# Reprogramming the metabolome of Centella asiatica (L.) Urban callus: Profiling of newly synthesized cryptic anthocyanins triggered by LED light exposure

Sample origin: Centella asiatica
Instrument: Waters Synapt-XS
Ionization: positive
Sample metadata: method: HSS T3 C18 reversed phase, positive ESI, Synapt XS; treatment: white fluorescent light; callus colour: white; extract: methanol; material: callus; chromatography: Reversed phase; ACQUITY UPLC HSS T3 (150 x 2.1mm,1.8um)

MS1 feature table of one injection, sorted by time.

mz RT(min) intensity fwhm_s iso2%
214.107 9.93 2.1e2 1 -
1356.566 9.93 2.0e2 2 -
535.158 9.93 2.9e2 4 -
171.168 9.93 2.8e2 2 -
359.273 9.94 2.0e2 5 -
619.248 9.94 2.4e2 4 -
548.174 9.94 2.8e2 3 -
639.219 9.94 2.4e2 2 -
690.269 9.95 4.5e2 1 -
690.287 9.95 3.9e2 1 -
280.123 9.95 3.6e2 3 -
171.165 9.95 2.8e2 8 -
619.248 9.95 2.4e2 4 -
634.235 9.95 1.9e2 3 -
200.007 9.96 2.6e2 9 -
634.261 9.96 2.1e2 1 -
204.087 9.96 2.1e2 2 -
639.197 9.96 3.6e2 3 -
533.198 9.96 3.2e2 1 -
354.315 9.96 2.9e2 3 -
533.223 9.96 2.8e2 2 -
916.453 9.96 2.0e2 2 -
186.074 9.97 2.4e2 2 -
711.331 9.97 3.4e2 3 -
351.148 9.97 3.1e2 3 -
369.163 9.97 3.0e2 3 -
548.670 9.98 1.9e2 2 -
187.143 9.98 2.1e2 5 -
401.196 9.99 4.4e2 3 -
419.212 9.99 3.4e2 3 -
434.238 9.99 2.0e2 2 -
354.328 9.99 2.3e2 2 -
522.267 10.00 2.2e2 3 -
553.182 10.00 5.7e2 3 16
343.150 10.00 3.0e2 2 -
1083.412 10.00 3.0e2 1 29
1083.389 10.00 2.7e2 3 -
186.071 10.00 2.4e2 4 -
946.446 10.00 2.4e2 5 -
280.125 10.00 2.4e2 2 -
1083.351 10.00 2.1e2 3 -
534.205 10.01 2.1e2 3 -
326.104 10.01 2.0e2 2 -
178.076 10.01 1.9e2 3 -
565.173 10.01 2.5e2 3 -
917.417 10.02 3.7e2 3 -
917.447 10.02 3.5e2 3 -
371.185 10.02 2.3e2 4 -
633.254 10.02 2.0e2 2 -
633.279 10.02 3.6e2 3 -
551.190 10.03 2.6e2 3 -
639.194 10.04 5.4e2 3 -
619.247 10.04 1.9e2 3 -
195.085 10.04 5.0e2 2 -
587.193 10.04 3.5e2 3 -
934.409 10.04 3.4e2 3 -
934.437 10.04 2.5e2 3 -
499.170 10.05 4.6e2 3 -
437.139 10.05 2.2e2 1 -
535.155 10.05 2.2e2 2 -
934.456 10.05 1.9e2 2 -
319.112 10.05 3.0e2 3 -
354.320 10.06 2.3e2 3 -
389.202 10.06 2.0e2 2 -
280.121 10.06 2.9e2 8 -
389.193 10.07 2.2e2 3 -
419.207 10.07 2.2e2 2 -
916.443 10.07 4.1e2 1 -
689.268 10.07 4.0e2 3 -
916.411 10.07 2.7e2 3 -
200.008 10.08 2.4e2 9 -
619.261 10.10 4.1e2 3 -
553.187 10.12 2.4e2 3 -
688.315 10.12 1.9e2 2 -
319.112 10.13 4.6e2 2 -
617.223 10.13 2.5e2 3 -
521.153 10.13 2.4e2 3 -
174.145 10.13 1.9e2 3 -
749.354 10.13 2.8e2 1 -
187.144 10.13 2.6e2 5 -
194.136 10.14 2.3e2 6 -
500.174 10.14 3.2e2 2 -
200.005 10.15 2.0e2 5 -
622.272 10.16 4.0e2 2 -
718.314 10.16 4.6e2 2 -
916.430 10.16 3.4e2 2 -
171.165 10.16 2.9e2 11 -
569.221 10.16 2.8e2 2 -
720.342 10.16 2.0e2 2 -
354.320 10.17 3.1e2 10 -
916.417 10.17 2.6e2 3 -
916.442 10.18 3.0e2 3 -
548.665 10.18 2.8e2 2 -
634.254 10.18 1.9e2 1 -
535.159 10.18 2.3e2 5 -
523.161 10.18 2.1e2 3 -
617.333 10.19 2.5e2 3 -
224.147 10.19 3.3e2 1 -
417.193 10.19 2.7e2 5 -
369.156 10.19 2.2e2 2 -
553.188 10.19 2.1e2 3 -
565.166 10.19 2.0e2 5 -
247.190 10.20 5.8e2 21 -
417.186 10.20 2.8e2 3 -
594.214 10.20 2.4e2 2 -
634.263 10.20 2.3e2 1 -
351.161 10.20 2.5e2 2 -
815.346 10.20 3.3e2 3 -
619.266 10.20 3.2e2 2 -
855.347 10.20 2.8e2 2 -
369.163 10.20 2.7e2 2 -
200.011 10.20 1.9e2 3 -
187.142 10.21 2.9e2 1 -
417.209 10.21 2.1e2 2 -
419.208 10.21 2.0e2 3 -
548.170 10.21 5.8e2 10 -
815.364 10.21 3.2e2 2 28
171.162 10.21 2.5e2 2 -
637.267 10.21 2.4e2 4 -
355.187 10.21 2.3e2 3 -
379.238 10.21 2.0e2 2 -
619.265 10.23 3.1e2 2 -
1255.411 10.23 2.9e2 1 -
444.293 10.23 2.6e2 2 -
619.242 10.23 3.4e2 4 -
224.153 10.23 3.3e2 2 -
444.301 10.23 3.2e2 3 -
369.115 10.23 2.3e2 6 -
600.201 10.24 3.0e2 4 -
1236.419 10.24 2.7e2 2 -
548.415 10.24 2.5e2 3 -
441.144 10.24 6.5e2 2 -
600.191 10.24 3.3e2 2 -
1255.385 10.24 3.5e2 3 -
1256.408 10.24 2.3e2 2 -
455.164 10.25 5.9e2 3 -
236.115 10.25 4.7e2 3 -
585.183 10.25 4.6e2 2 -
1250.434 10.25 3.2e2 3 -
640.199 10.25 2.9e2 1 -
419.211 10.25 2.6e2 6 -
186.074 10.25 6.0e2 3 -
204.086 10.25 3.4e2 2 -
280.124 10.25 3.3e2 11 -
1250.461 10.25 2.7e2 4 -
1236.397 10.25 2.4e2 3 -
371.184 10.25 2.3e2 3 -
589.251 10.25 2.1e2 2 -
1256.384 10.25 2.5e2 2 -
1255.425 10.26 2.9e2 4 -
1251.442 10.26 2.0e2 4 -
441.149 10.27 3.8e2 2 -
183.096 10.27 3.7e2 2 -
1255.374 10.27 2.8e2 3 -
398.204 10.27 3.0e2 3 -
428.296 10.27 3.3e2 1 -
171.166 10.27 3.2e2 7 -
509.145 10.27 2.4e2 3 -
531.193 10.27 2.1e2 2 -
398.212 10.28 2.4e2 2 -
224.149 10.28 3.7e2 11 -
436.260 10.28 3.2e2 2 -
354.316 10.28 2.9e2 8 -
441.214 10.29 5.2e2 3 -
548.173 10.31 2.9e2 5 -
535.166 10.31 2.3e2 8 -
531.199 10.31 2.0e2 4 -
828.254 10.31 2.0e2 5 -
371.186 10.32 2.4e2 2 -
475.177 10.32 2.1e2 3 -
527.223 10.33 5.0e2 1 -
522.270 10.33 2.9e2 1 -
455.269 10.33 2.4e2 3 -
359.276 10.33 2.6e2 3 -
828.751 10.35 2.0e2 1 -
199.194 10.35 2.0e2 2 -
280.119 10.36 2.2e2 2 -
608.172 10.36 2.2e2 2 -
1169.338 10.36 1.9e2 2 -
357.130 10.37 6.7e2 2 -
1169.383 10.37 2.2e2 2 41
535.155 10.37 2.1e2 10 -
163.055 10.37 5.7e2 3 -
586.171 10.37 2.9e2 3 -
321.108 10.37 2.7e2 3 -
181.066 10.37 2.3e2 3 -
586.200 10.37 2.3e2 2 -
200.007 10.37 2.0e2 9 -
1169.349 10.38 2.7e2 1 -
1191.357 10.38 2.0e2 3 -
187.148 10.38 2.0e2 3 -
1191.303 10.38 1.9e2 2 -
280.123 10.38 2.6e2 2 -
1191.335 10.38 2.4e2 3 -
592.445 10.39 2.5e2 2 -
597.401 10.39 2.2e2 6 -
354.320 10.39 3.8e2 8 -
446.317 10.40 3.5e2 2 -
580.391 10.40 3.2e2 1 -
914.419 10.40 2.7e2 1 -
